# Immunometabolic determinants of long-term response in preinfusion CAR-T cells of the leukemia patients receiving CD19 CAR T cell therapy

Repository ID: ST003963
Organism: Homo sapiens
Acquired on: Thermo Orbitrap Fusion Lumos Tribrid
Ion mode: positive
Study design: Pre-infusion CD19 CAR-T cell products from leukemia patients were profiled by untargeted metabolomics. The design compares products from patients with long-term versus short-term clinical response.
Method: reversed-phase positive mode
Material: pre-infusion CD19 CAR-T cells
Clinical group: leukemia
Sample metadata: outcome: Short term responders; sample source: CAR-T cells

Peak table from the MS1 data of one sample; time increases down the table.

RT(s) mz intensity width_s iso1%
68 146.1176 8.3e5 3 -
68 280.8473 3.5e5 6 -
68 157.0608 3.0e5 180 -
68 282.8443 2.9e5 5 -
68 188.1031 2.7e5 3 -
68 332.0956 2.1e5 9 -
68 338.8058 2.0e5 5 -
68 165.1273 1.8e5 19 -
68 154.0499 1.6e5 8 -
68 482.1979 1.6e5 3 -
68 1054.3420 3.4e5 4 49
68 169.0859 3.3e5 107 -
68 185.0147 2.7e5 3 -
68 203.1501 2.6e5 3 -
68 254.8237 1.9e5 5 -
68 109.0648 1.9e5 179 -
68 398.7616 1.6e5 5 -
69 113.1072 6.6e5 12 -
69 589.0442 2.6e5 6 -
69 224.0684 2.3e5 10 -
69 148.0394 1.8e5 17 -
69 504.1085 1.7e5 24 -
69 227.2007 1.6e5 27 -
69 193.9301 3.1e5 20 -
69 204.0437 2.2e5 2 -
69 154.9417 1.8e5 10 -
69 244.0794 1.8e5 4 -
70 393.0833 1.1e6 19 -
70 137.1324 9.9e5 5 -
70 214.0512 7.7e5 3 18
70 118.9426 5.3e5 5 -
70 449.0772 4.7e5 3 -
70 111.0804 2.7e5 180 -
70 611.0257 2.3e5 6 -
70 471.0589 2.2e5 2 -
70 215.9117 2.1e5 6 -
70 201.9857 2.0e5 15 -
70 264.0971 2.3e5 6 -
70 184.9696 1.9e5 24 -
71 335.0949 4.3e5 5 -
71 123.1168 3.3e5 34 -
71 172.9522 2.5e5 19 -
71 178.0721 1.7e5 10 -
71 140.0702 1.6e5 5 -
72 368.0230 1.3e6 3 20
72 487.9821 5.9e5 3 -
72 466.0001 2.7e5 4 -
72 103.0866 1.9e5 5 -
73 137.1324 1.1e6 6 -
73 605.0232 6.8e5 5 -
73 139.0501 4.9e5 8 -
73 171.0764 4.5e5 185 -
73 171.1379 4.4e5 31 -
73 543.0231 3.1e5 4 -
73 310.1141 2.3e5 17 -
73 183.1745 2.2e5 43 -
73 830.0971 2.1e5 2 -
73 362.0157 1.9e5 3 -
73 707.2215 1.6e6 3 32
73 343.1237 1.1e6 3 -
73 603.2043 1.1e6 3 -
73 145.0496 1.1e6 16 -
73 827.1800 9.4e5 3 23
73 666.1756 9.1e5 3 33
73 765.1800 7.3e5 3 -
73 710.1391 7.3e5 2 -
73 427.0759 7.2e5 3 -
73 688.1570 7.0e5 2 -
73 261.0371 6.5e5 3 -
73 275.9928 6.4e5 4 -
73 289.0919 6.3e5 2 -
73 139.9821 5.8e5 9 -
73 479.0474 4.6e5 4 -
73 367.0816 4.4e5 3 -
73 109.0284 3.8e5 4 -
73 394.0837 3.8e5 19 -
73 191.0390 3.4e5 2 -
73 947.1370 3.3e5 2 -
73 198.0972 3.1e5 4 -
73 198.0874 3.1e5 3 -
73 362.0975 3.0e5 2 -
73 161.0920 3.0e5 8 -
73 443.0484 3.0e5 2 -
73 387.0401 2.9e5 2 -
73 501.0383 2.7e5 4 -
73 411.0983 2.4e5 3 -
73 431.0717 2.3e5 4 -
73 164.0566 2.1e5 138 -
73 141.1274 2.0e5 19 -
73 439.0380 1.8e5 4 -
73 158.0812 1.8e5 101 -
73 517.0021 1.8e5 2 -
74 388.1813 7.1e5 2 -
74 200.0442 6.1e5 2 -
74 433.0196 5.9e5 3 -
74 495.0196 5.7e5 4 -
74 113.0709 4.3e5 185 -
74 342.1395 3.9e5 4 -
74 180.0867 3.5e5 4 -
74 396.0348 3.4e5 3 -
74 115.0389 3.2e5 24 -
74 767.1784 2.7e5 2 -
74 163.0600 2.4e5 4 -
74 259.0813 2.2e5 2 -
74 433.0927 2.2e5 3 -
74 397.0421 2.0e5 2 -
74 435.0173 1.8e5 3 -
75 130.0498 8.3e5 8 -
75 137.0594 4.0e5 183 -
75 211.1328 2.2e5 3 -
75 463.0698 2.1e5 4 -
75 274.0924 2.0e5 4 -
75 113.9636 7.8e5 13 -
75 113.1072 7.1e5 6 -
75 426.9913 4.2e5 6 -
75 178.2831 3.8e5 3 -
75 724.9820 2.5e5 6 -
75 204.0866 2.3e5 11 -
75 175.1077 2.2e5 5 -
75 277.0899 2.0e5 2 -
75 186.0763 1.9e5 13 -
76 630.0707 1.4e6 5 19
76 608.0890 8.0e5 6 25
76 174.0331 7.8e5 3 -
76 138.0549 4.1e5 26 -
76 203.1138 2.9e5 2 -
76 159.0764 2.6e5 93 -
76 224.0684 2.5e5 13 -
76 549.9715 2.2e5 2 -
76 405.0091 1.7e5 19 -
76 141.0658 8.6e5 20 -
76 652.0528 7.6e5 7 26
76 674.0349 2.6e5 4 -
76 140.0704 1.8e5 8 -
77 124.0393 7.1e5 3 -
77 169.1222 2.7e5 118 -
77 143.9969 2.4e5 8 -
77 149.0598 2.0e5 63 -
77 183.1381 1.6e5 93 -
77 159.9691 6.3e5 16 -
77 176.9720 3.0e5 5 -
77 502.8249 2.2e5 6 -
78 262.9070 6.9e5 11 -
78 404.8479 2.0e5 5 -
79 582.0609 1.3e6 5 20
79 125.0363 6.5e5 28 -
79 604.0431 4.1e5 6 -
79 167.1066 3.7e5 132 -
79 172.9770 3.3e5 11 -
79 149.9611 2.2e5 13 -
79 181.1588 2.9e5 31 -
80 172.9924 1.7e5 8 -
80 153.9979 2.5e5 12 -
81 124.0393 8.0e5 9 -
81 113.1072 7.4e5 9 -
81 135.9453 6.2e5 15 -
81 109.1011 4.8e5 30 -
81 178.9929 4.4e5 3 -
81 131.0522 4.0e5 5 -
82 157.0107 9.6e5 5 -
82 126.0549 6.5e5 17 -
82 130.9818 3.3e5 11 -
82 219.0976 2.1e5 2 -
82 138.0660 1.7e5 8 -
82 201.0870 1.6e5 128 -
82 137.1324 1.1e6 10 -
83 139.9632 1.6e5 20 -
83 141.0910 3.5e5 180 -
84 177.9562 1.9e5 16 -
84 133.1011 1.8e5 27 -
84 448.1181 1.7e5 28 -
84 112.0392 3.3e5 180 -
85 249.1083 2.0e5 4 -
86 108.0444 2.0e5 29 -
86 369.0073 1.4e6 5 14
86 649.0790 9.9e5 3 25
86 141.0658 9.8e5 4 -
86 174.0386 9.7e5 3 -
86 127.0388 8.6e5 8 -
86 693.0425 7.3e5 3 27
86 114.0549 7.0e5 75 -
86 129.0658 6.4e5 40 -
86 115.0501 5.1e5 30 -
86 116.9661 4.8e5 12 -
86 488.9659 4.3e5 5 -
86 113.0596 4.1e5 177 -
86 197.1537 3.8e5 127 -
86 127.0753 3.6e5 61 -
86 190.0128 2.6e5 4 -
86 129.0546 2.5e5 44 -
86 445.0022 2.5e5 4 -
86 362.9996 2.4e5 3 -
86 430.0894 2.3e5 28 -
86 608.9242 2.3e5 6 -
86 586.9422 2.1e5 4 -
86 138.0660 1.8e5 11 -
86 213.1485 1.7e5 79 -
87 671.0607 1.4e6 3 20
87 135.9453 7.1e5 6 -
87 126.0550 6.7e5 5 -
87 466.9839 4.8e5 5 -
87 125.0961 3.3e5 181 -
87 715.0248 2.6e5 2 -
87 593.1576 2.5e5 180 -
87 163.1481 2.3e5 69 -
87 381.0004 2.3e5 3 -
87 378.9622 2.2e5 4 -
87 170.0423 2.1e5 2 -
87 121.0648 1.9e5 29 -
87 423.9605 1.8e5 3 -
87 476.9390 1.8e5 3 -
88 277.1031 1.5e6 3 16
88 136.9531 3.3e5 26 -
88 146.1176 2.7e5 9 -
89 163.9402 5.0e5 27 -
89 112.0505 7.2e5 4 -
89 338.1452 5.6e5 5 -
89 147.1129 2.4e5 31 -
90 450.1724 1.1e6 3 13
90 178.2861 4.9e5 4 -
90 266.0748 4.1e5 3 -
90 244.0929 4.0e5 3 -
90 254.0885 2.7e5 4 -
90 484.2474 2.4e5 4 -
90 274.0923 1.7e5 4 -
90 170.1003 9.8e5 4 -
90 127.1334 9.2e5 4 -
90 317.2117 2.8e5 2 -
90 202.0888 2.6e5 11 -
90 213.0305 2.6e5 4 -
90 210.0886 2.1e5 3 -
90 201.0697 1.8e5 11 -
91 226.0607 2.1e5 5 -
91 181.0860 2.0e5 65 -
91 167.1430 1.8e5 55 -
91 137.1324 1.0e6 4 -
91 145.0972 3.5e5 180 -
91 185.1537 2.8e5 117 -
91 155.0451 1.8e5 102 -
91 140.0706 1.7e5 16 -
92 392.0343 1.6e6 3 -
92 484.1169 1.0e6 3 -
92 118.9426 8.8e5 16 -
92 242.5621 5.8e5 3 -
92 483.9941 2.2e5 3 -
92 160.1331 2.1e5 5 -
92 179.0486 1.9e5 3 -
93 162.0760 1.1e6 3 -
93 358.1041 4.3e5 3 -
93 471.4411 3.6e5 20 -
93 410.0449 2.5e5 2 -
93 386.0267 2.3e5 3 -
93 428.0084 2.1e5 2 -
93 130.0498 9.1e5 13 -
93 139.0500 8.5e5 4 -
93 207.0434 5.7e5 3 -
93 173.0920 4.5e5 190 -
93 224.0683 2.6e5 4 -
93 1058.1897 2.3e5 2 -
93 146.0925 2.2e5 3 -
93 154.0500 2.1e5 26 -
93 246.2330 2.1e5 35 -
93 405.0110 1.9e5 4 -
93 169.0347 1.9e5 20 -
93 277.1798 1.6e5 50 -
94 157.0971 1.4e6 4 -
94 113.0345 1.1e6 62 -
94 174.1488 9.7e5 2 -
94 124.0394 7.6e5 12 -
94 727.1228 6.6e5 2 -
94 664.1163 5.8e5 3 50
94 718.0995 5.6e5 3 -
94 262.1751 4.9e5 2 -
94 733.1100 4.8e5 3 -
94 332.5619 4.1e5 3 -
94 734.0941 3.6e5 3 -
94 229.0255 3.5e5 2 -
94 119.0352 3.0e5 4 -
94 542.0688 3.0e5 4 -
94 227.0399 3.0e5 7 -
94 153.0407 2.9e5 3 -
94 168.0655 2.5e5 3 -
94 130.0862 2.5e5 9 -
94 174.9915 2.1e5 3 -
94 719.0844 1.9e5 3 -
94 158.1175 1.6e5 4 -
94 133.0076 1.6e5 2 -
94 755.0921 1.6e5 4 -
94 712.1126 1.1e6 3 36
94 330.0731 8.4e5 3 -
94 697.1008 5.6e5 2 -
94 146.0271 3.5e5 3 -
94 393.0185 2.5e5 5 -
94 749.1059 2.3e5 3 -
94 365.0492 2.1e5 4 -
94 740.0803 1.9e5 3 -
95 102.1277 1.5e6 3 9
95 295.0665 1.0e6 3 -
95 138.0427 5.0e5 4 -
95 175.0017 4.9e5 4 -
95 408.0290 2.6e5 5 -
95 150.0550 2.0e5 6 -
95 150.0584 1.0e6 3 -
95 113.9636 8.5e5 16 -
95 130.0498 7.5e5 9 -
95 133.0316 3.5e5 3 -
96 142.9481 1.8e5 6 -
97 139.9820 9.7e5 7 -
97 128.9507 4.2e5 21 -
97 186.9564 4.1e5 9 -
97 132.0035 3.0e5 20 -
97 130.9664 2.9e5 10 -
98 128.0192 3.1e5 59 -
98 113.9636 1.1e6 29 -
98 182.9853 4.8e5 13 -
98 120.0236 3.9e5 33 -
98 139.9632 1.8e5 31 -
98 140.0705 1.6e5 9 -
99 139.9821 1.1e6 13 -
99 150.0142 2.5e5 16 -
99 126.0550 6.3e5 10 -
100 125.0363 6.5e5 5 -
100 130.0079 5.6e5 67 -
100 102.0130 2.1e5 13 -
101 132.0366 4.7e5 2 -
101 140.0086 4.2e5 2 -
102 131.0306 1.1e6 5 -
102 124.0393 7.4e5 8 -
102 439.0516 2.1e5 4 -
102 197.0594 1.5e6 6 -
102 241.0234 1.3e6 8 12
102 235.0154 6.8e5 7 -
102 151.0540 6.7e5 6 -
102 292.0054 6.1e5 7 -
102 247.0076 4.0e5 7 -
102 281.0119 3.2e5 7 -
102 216.0329 2.9e5 4 -
102 265.0342 2.3e5 6 -
102 253.0168 1.6e5 8 -
103 179.0489 1.4e6 6 9
103 417.0696 1.3e6 5 13
103 132.0370 1.2e6 4 8
103 415.0937 9.6e5 5 17
103 160.0319 6.6e5 6 -
103 130.0245 4.6e5 6 -
103 113.0202 4.2e5 5 -
103 267.0230 4.2e5 6 -
103 437.0755 3.2e5 5 -
103 348.9558 2.5e5 9 -
104 141.0151 1.4e6 6 18
104 447.0300 1.1e6 5 16
104 402.0331 7.4e5 5 -
104 218.0351 7.1e5 6 -
104 140.0088 5.8e5 4 -
104 431.0585 5.7e5 5 -
104 437.0281 4.8e5 5 -
104 133.0433 3.7e5 6 -
104 529.0353 3.5e5 6 -
104 114.0264 3.1e5 6 -
104 627.1103 2.5e5 5 -
104 112.0139 2.3e5 6 -
104 259.0344 2.2e5 5 -
104 453.0402 2.1e5 6 -
104 469.0125 1.9e5 5 -
104 459.0102 1.9e5 6 -
104 137.1324 9.8e5 9 -
104 131.0308 9.5e5 5 -
104 459.0578 2.9e5 7 -
104 424.0153 2.8e5 5 -
104 205.9809 2.7e5 8 -
104 213.0798 2.7e5 6 -
104 223.9917 2.5e5 7 -
104 150.0478 1.8e5 8 -
104 415.0803 1.7e5 5 -
105 303.9580 2.5e5 10 -
105 295.9765 7.6e5 9 -
105 129.0182 3.1e5 8 -
105 296.9841 2.6e5 8 -
106 215.0162 1.5e6 6 7
106 210.0608 5.1e5 6 -
106 462.1467 3.1e5 79 -
106 139.0025 2.0e5 7 -
106 428.0366 1.9e5 50 -
106 441.9981 1.6e5 6 -
107 332.9832 1.8e5 10 -
107 140.0702 1.7e5 4 -
107 142.0499 2.9e5 184 -
108 124.0393 7.3e5 7 9
108 224.0683 2.1e5 11 -
108 138.1358 1.9e5 46 -
108 126.0549 6.7e5 33 -
109 127.0389 8.3e5 18 -
109 137.1324 1.0e6 6 -
110 329.0053 6.1e5 194 -
110 115.0865 5.6e5 57 -
111 386.0472 5.2e5 6 -
111 365.0688 4.4e5 5 21
112 127.0389 8.3e5 6 -
113 135.9453 7.8e5 8 -
114 124.0393 8.0e5 15 -
